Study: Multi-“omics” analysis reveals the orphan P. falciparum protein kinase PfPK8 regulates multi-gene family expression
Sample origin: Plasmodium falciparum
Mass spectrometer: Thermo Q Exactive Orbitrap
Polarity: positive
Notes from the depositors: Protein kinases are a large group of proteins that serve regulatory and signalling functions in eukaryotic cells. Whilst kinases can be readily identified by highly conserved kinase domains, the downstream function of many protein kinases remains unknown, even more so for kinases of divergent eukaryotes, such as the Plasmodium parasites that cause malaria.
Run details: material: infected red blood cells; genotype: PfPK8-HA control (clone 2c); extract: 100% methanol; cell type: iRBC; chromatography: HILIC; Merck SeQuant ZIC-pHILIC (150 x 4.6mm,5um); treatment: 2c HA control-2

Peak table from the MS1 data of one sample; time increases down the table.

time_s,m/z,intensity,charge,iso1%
828,190.071,4.9e5,-,-
828,170.042,4.8e5,-,-
828,205.068,4.4e5,-,-
828,255.059,1.9e5,-,-
828,553.264,1.6e5,-,-
828,547.211,1.1e5,-,-
829,331.077,1.8e5,-,-
829,192.024,1.1e5,-,-
830,508.261,2.2e5,-,-
830,273.052,1.5e5,-,-
831,285.069,6.4e5,-,-
831,304.114,4.2e5,-,-
831,302.135,2.6e5,-,-
831,253.085,2.4e5,-,-
831,380.130,1.7e5,-,-
831,129.055,1.5e5,-,-
831,148.080,1.5e5,-,-
831,340.327,1.4e5,-,-
831,334.260,1.4e5,-,-
832,233.077,1.1e6,-,-
832,301.043,3.7e5,-,-
832,147.065,2.4e5,-,-
832,258.181,1.7e5,-,-
832,544.237,1.4e5,-,-
832,131.053,1.3e5,-,-
832,269.194,1.3e5,-,-
832,1018.152,1.2e5,-,-
832,366.151,1.2e5,-,-
832,400.138,1.1e5,-,-
833,686.098,1.0e6,1,27
833,183.086,1.0e6,-,-
833,410.140,9.5e5,1,22
833,134.045,8.2e5,-,-
833,148.047,3.6e5,-,-
833,200.113,2.6e5,-,-
833,148.077,2.5e5,-,-
833,361.208,2.1e5,-,-
833,150.065,1.7e5,-,-
833,204.098,1.4e5,-,-
833,148.040,1.4e5,-,-
833,211.144,1.1e5,-,-
834,245.077,3.2e5,-,-
834,165.076,2.0e5,-,-
834,702.071,1.9e5,-,-
834,193.122,1.3e5,-,-
834,683.090,1.3e5,-,-
835,675.106,7.0e5,2,72
835,664.616,1.4e5,-,-
835,347.249,1.4e5,-,-
836,130.967,2.6e5,-,-
836,100.112,2.4e5,-,-
836,340.805,1.5e5,-,-
836,485.199,1.4e5,-,-
836,361.228,1.4e5,-,-
836,453.411,1.3e5,-,-
837,1006.660,4.5e5,2,90
837,966.175,3.7e5,-,-
837,241.155,1.5e5,-,-
838,995.670,8.6e5,2,93
838,148.073,3.2e5,-,-
838,235.688,2.7e5,-,-
838,828.647,2.5e5,2,98
838,158.154,1.9e5,-,-
839,267.097,6.3e5,-,-
839,1150.214,6.0e5,-,-
839,342.141,4.5e5,-,-
839,97.029,4.0e5,-,-
839,570.171,4.0e5,-,-
840,524.057,1.3e6,1,22
840,303.068,1.2e6,1,9
840,428.035,1.1e6,1,20
840,136.062,8.9e5,-,-
840,334.065,7.3e5,-,-
840,664.209,6.4e5,-,-
840,667.123,6.0e5,-,-
840,356.255,3.4e5,-,-
840,1149.212,7.2e5,2,93
840,333.105,2.1e5,-,-
840,136.057,1.9e5,-,-
840,215.619,1.3e5,-,-
841,177.091,2.8e5,-,-
841,289.164,2.4e5,-,-
842,233.059,9.6e5,-,-
842,697.539,2.6e5,-,-
842,355.658,2.4e5,-,-
842,166.027,2.0e5,-,-
843,308.148,7.9e5,-,-
843,971.700,7.6e5,-,-
843,332.508,3.9e5,-,-
843,425.166,2.4e5,-,-
843,1150.712,2.3e5,-,-
843,312.091,2.3e5,-,-
843,173.092,1.2e5,-,-
843,124.058,1.2e5,-,-
844,664.235,7.6e5,-,-
844,308.032,7.4e5,-,-
844,497.198,5.8e5,-,-
844,340.303,4.6e5,-,-
844,618.177,3.8e5,-,-
844,107.911,2.5e5,-,-
845,179.048,1.3e6,-,-
845,162.021,4.6e5,-,-
845,242.629,1.3e5,-,-
845,814.685,1.3e5,-,-
846,291.064,7.6e5,-,-
846,519.179,6.2e5,1,46
846,1124.739,5.4e5,2,102
846,710.310,4.9e5,1,43
846,174.087,3.3e5,-,-
846,245.629,2.9e5,-,-
847,345.078,1.1e6,1,22
847,922.257,4.6e5,1,49
847,230.078,3.7e5,-,-
847,151.096,3.3e5,-,-
847,245.059,3.1e5,-,-
847,214.118,2.8e5,-,-
847,142.032,2.4e5,-,-
847,130.966,2.2e5,-,-
848,290.081,3.9e5,-,-
848,213.090,2.7e5,-,-
849,361.228,3.9e5,-,-
849,304.113,3.4e5,-,-
849,309.132,3.4e5,-,-
849,247.140,2.7e5,-,-
849,412.305,2.6e5,-,-
849,1029.242,2.3e5,-,-
849,195.122,1.9e5,-,-
849,340.805,1.9e5,-,-
850,338.182,8.0e5,1,19
850,231.139,5.4e5,-,-
850,144.138,4.4e5,-,-
850,245.205,2.4e5,-,-
850,329.243,1.9e5,-,-
850,339.754,1.1e5,-,-
851,491.157,6.4e5,1,24
851,239.139,5.1e5,-,-
851,412.797,3.5e5,-,-
851,456.208,2.8e5,-,-
851,439.193,2.6e5,-,-
851,192.138,2.2e5,-,-
851,1136.228,1.9e5,-,-
852,875.701,3.7e5,2,66
852,198.116,2.9e5,-,-
852,248.149,1.5e5,-,-
852,365.113,1.4e5,-,-
852,389.254,1.4e5,-,-
852,300.084,1.4e5,-,-
853,276.119,3.5e5,-,-
853,505.262,3.3e5,-,-
853,430.193,3.1e5,-,-
853,722.159,2.2e5,2,108
853,266.142,1.7e5,-,-
853,212.074,1.6e5,-,-
854,145.049,6.1e5,-,-
854,637.156,5.0e5,2,44
854,163.060,3.3e5,-,-
854,162.076,2.5e5,-,-
854,993.178,2.3e5,-,-
854,462.348,2.2e5,-,-
854,733.149,1.9e5,-,-
854,804.672,1.7e5,-,-
854,934.243,1.6e5,-,-
854,1087.284,1.6e5,-,-
854,780.202,1.1e6,1,31
854,383.115,6.0e5,-,-
854,363.079,2.7e5,-,-
854,127.039,2.5e5,-,-
854,210.089,1.4e5,-,-
854,393.150,1.4e5,-,-
854,886.691,1.4e5,2,55
855,219.026,4.7e5,-,-
855,470.144,3.7e5,-,-
855,626.660,2.5e5,2,56
855,791.192,1.7e5,-,-
855,264.099,1.6e5,-,-
855,210.148,1.4e5,-,-
855,163.071,1.2e5,-,-
856,802.182,3.4e5,1,38
856,190.107,1.8e5,-,-
856,709.178,1.5e5,-,-
856,348.756,1.4e5,-,-
857,252.108,3.9e5,-,-
857,518.293,3.2e5,-,-
857,484.109,2.2e5,-,-
857,862.717,1.6e5,-,-
857,246.134,1.5e5,-,-
857,234.077,1.2e5,-,-
858,235.172,1.5e5,-,-
858,477.114,1.3e5,-,-
859,346.047,7.2e5,1,20
859,184.091,5.6e5,-,-
859,184.060,5.1e5,-,-
859,184.051,3.2e5,-,-
859,511.075,2.5e5,-,-
859,343.153,2.4e5,-,-
859,746.567,2.0e5,-,-
859,526.373,2.0e5,-,-
859,265.180,1.7e5,-,-
859,579.608,1.5e5,-,-
860,114.055,3.4e5,-,-
860,116.070,3.3e5,-,-
860,86.060,3.2e5,-,-
860,761.587,1.5e5,1,48
861,133.063,2.9e5,-,-
861,230.139,2.2e5,-,-
861,290.116,2.0e5,-,-
861,86.096,1.8e5,-,-
861,88.076,1.8e5,-,-
861,101.071,1.8e5,-,-
861,184.100,1.7e5,-,-
861,98.984,1.7e5,-,-
861,340.327,1.2e5,-,-
862,280.092,5.0e5,-,-
862,300.128,1.7e5,-,-
862,513.138,1.3e5,-,-
863,258.133,6.9e5,-,-
863,279.119,3.4e5,-,-
863,120.073,3.1e5,-,-
863,120.054,3.1e5,-,-
863,125.000,2.9e5,-,-
863,250.188,2.9e5,-,-
863,120.075,2.6e5,-,-
863,352.135,2.5e5,-,-
864,186.016,5.7e5,-,-
864,359.148,2.8e5,-,-
864,317.154,2.5e5,-,-
864,353.108,2.4e5,-,-
864,243.038,1.6e5,-,-
864,359.192,1.4e5,-,-
865,205.082,1.1e6,-,-
865,148.107,5.8e5,-,-
865,317.082,2.6e5,-,-
866,258.081,9.1e5,-,-
866,149.058,7.4e5,-,-
866,412.304,2.3e5,-,-
867,432.220,5.2e5,-,-
867,340.215,5.1e5,-,-
867,299.712,4.1e5,-,-
867,343.306,3.4e5,-,-
867,251.164,3.4e5,-,-
867,317.097,3.2e5,-,-
867,763.228,3.0e5,-,-
867,120.056,2.7e5,-,-
867,227.064,2.7e5,-,-
867,464.136,2.2e5,-,-
867,277.731,2.0e5,-,-
867,196.105,2.0e5,-,-
867,453.276,2.0e5,-,-
867,258.065,1.6e5,-,-
868,413.288,6.7e5,-,-
868,198.089,5.4e5,-,-
868,328.111,2.8e5,-,-
868,146.165,2.7e5,-,-
868,349.264,2.6e5,-,-
868,219.098,2.5e5,-,-
868,563.268,1.4e5,-,-
869,573.251,1.4e5,-,-
870,152.032,1.9e5,-,-
870,228.099,1.5e5,-,-
870,201.087,1.5e5,-,-
870,192.025,1.4e5,-,-
871,131.034,3.1e5,-,-
871,130.059,3.1e5,-,-
871,287.064,3.0e5,-,-
871,447.026,2.3e5,-,-
871,485.333,2.1e5,-,-
871,235.173,1.9e5,-,-
871,339.078,1.6e5,-,-
872,403.193,2.7e5,-,-
872,133.073,2.6e5,-,-
872,556.192,1.6e5,-,-
873,271.090,1.0e6,-,-
873,426.047,2.9e5,-,-
873,244.154,2.6e5,-,-
873,419.315,1.8e5,-,-
873,213.026,1.8e5,-,-
873,480.114,1.5e5,-,-
873,194.085,1.5e5,-,-
874,326.182,4.0e5,-,-
874,195.122,1.9e5,-,-
874,158.154,1.9e5,-,-
874,163.595,1.8e5,-,-
874,313.248,1.6e5,-,-
874,336.048,1.5e5,-,-
874,190.082,3.4e5,-,-
874,227.677,2.6e5,-,-
874,192.138,2.0e5,-,-
874,686.346,1.6e5,-,-
874,497.209,1.5e5,-,-
874,358.234,1.3e5,-,-
874,257.150,1.3e5,-,-
874,382.172,1.2e5,-,-
874,144.065,1.2e5,-,-
875,342.133,5.0e5,-,-
875,330.046,3.1e5,-,-
875,148.108,2.7e5,-,-
875,455.117,2.7e5,-,-
875,328.127,2.5e5,-,-
875,545.292,2.4e5,-,-
875,85.028,1.9e5,-,-
875,310.114,1.9e5,-,-
875,761.587,1.5e5,-,-
875,213.160,1.3e5,-,-
875,212.064,1.3e5,-,-
875,814.685,1.1e5,-,-
877,383.116,6.8e5,-,-
877,347.192,4.0e5,-,-
877,485.199,3.7e5,-,-
877,489.114,2.5e5,-,-
877,351.250,1.7e5,-,-
877,308.065,1.0e6,1,10
877,156.063,8.0e5,-,-
877,320.074,4.2e5,-,-
877,271.104,3.9e5,-,-
877,235.689,3.1e5,-,-
877,112.050,2.7e5,-,-
877,441.343,2.1e5,-,-
877,130.967,1.8e5,-,-
877,275.107,1.5e5,-,-
877,229.155,1.5e5,-,-
877,191.066,1.2e5,-,-
877,143.070,1.2e5,-,-
877,432.175,1.1e5,-,-
878,219.027,5.6e5,-,-
878,145.049,5.4e5,-,-
878,441.159,2.4e5,-,-
878,306.075,2.4e5,-,-
878,284.127,2.3e5,-,-
878,127.039,2.0e5,-,-
878,130.159,2.0e5,-,-
878,183.086,1.9e5,-,-
878,162.076,1.8e5,-,-
878,412.303,1.6e5,-,-
878,462.348,1.5e5,-,-
878,156.127,1.1e5,-,-
879,110.071,1.1e6,-,-
879,195.003,5.3e5,-,-
879,239.106,4.0e5,-,-
879,262.068,2.8e5,-,-
879,284.222,2.2e5,-,-
879,526.373,2.2e5,-,-
880,274.103,1.0e6,-,-
880,230.095,8.4e5,-,-
880,419.177,8.3e5,-,-
880,498.256,5.5e5,1,27
880,285.119,2.0e5,-,-
880,329.244,1.3e5,-,-
881,430.229,1.1e6,1,23
881,199.101,1.1e6,-,-
881,314.108,7.0e5,-,-
881,129.066,5.3e5,-,-
881,163.060,4.8e5,-,-
881,350.149,3.2e5,-,-
881,328.117,3.0e5,-,-
881,267.082,2.7e5,-,-
881,630.069,2.7e5,-,-
881,100.112,2.3e5,-,-
881,249.632,2.2e5,-,-
881,339.752,2.0e5,-,-
881,602.243,1.7e5,-,-
881,213.178,1.7e5,-,-
881,188.128,1.7e5,-,-
881,248.149,1.7e5,-,-
882,741.125,8.8e5,-,-
882,157.074,5.5e5,-,-
882,88.039,5.0e5,-,-
882,474.219,3.7e5,-,-
882,697.539,2.3e5,-,-
883,116.034,1.1e6,-,-
883,378.069,6.8e5,-,-
883,339.092,3.5e5,-,-
883,609.091,2.5e5,-,-
883,156.042,1.3e5,-,-
884,356.086,8.0e5,-,-
884,469.338,2.8e5,-,-
885,458.080,8.1e5,-,-
885,222.029,5.1e5,-,-
886,348.256,5.9e5,-,-
886,613.295,5.0e5,-,-
886,386.118,2.2e5,-,-
886,436.747,1.4e5,-,-
887,339.143,1.2e6,-,-
888,86.096,9.3e5,-,-
888,339.109,6.8e5,-,-
888,625.114,2.6e5,-,-
889,341.764,1.0e6,-,-
889,367.078,9.5e5,-,-
889,791.154,9.0e5,-,-
889,974.216,5.0e5,-,-
890,428.036,1.3e6,-,-
890,395.161,8.0e5,-,-
890,874.239,7.9e5,-,-
890,378.124,5.1e5,-,-
891,342.069,6.8e5,-,-
891,733.271,5.9e5,-,-
891,91.784,2.7e5,-,-
892,427.106,8.8e5,-,-
893,389.121,1.2e6,-,-
893,611.102,5.4e5,-,-
893,231.170,4.7e5,-,-
